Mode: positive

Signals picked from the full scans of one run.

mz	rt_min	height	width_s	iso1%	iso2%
139.024	19.31	1.3e1	5	-	-
258.882	19.32	1.4e1	5	-	-
115.009	19.32	3.0e0	4	-	-
128.941	19.34	1.0e1	6	-	-
193.929	19.35	1.9e1	5	-	-
149.055	19.35	2.0e0	4	-	-
100.929	19.36	5.5e0	3	-	-
137.065	19.37	4.1e0	4	-	-
128.953	19.38	2.4e1	7	-	-
201.003	19.38	6.1e0	4	-	-
246.847	19.38	4.1e0	4	-	-
118.946	19.39	4.8e1	9	-	-
126.978	19.39	3.0e0	3	-	-
107.950	19.40	1.5e1	5	-	-
135.948	19.41	5.0e1	3	-	-
165.051	19.41	5.1e0	4	-	-
102.086	19.41	3.0e0	5	-	-
313.046	19.41	2.0e0	4	-	-
113.966	19.42	2.5e1	9	-	-
129.055	19.42	6.8e0	5	-	-
106.997	19.42	8.1e0	7	-	-
151.942	19.45	3.5e0	3	-	-
256.913	19.45	3.0e0	5	-	-
193.924	19.46	2.3e1	4	-	-
131.979	19.47	2.0e0	4	-	-
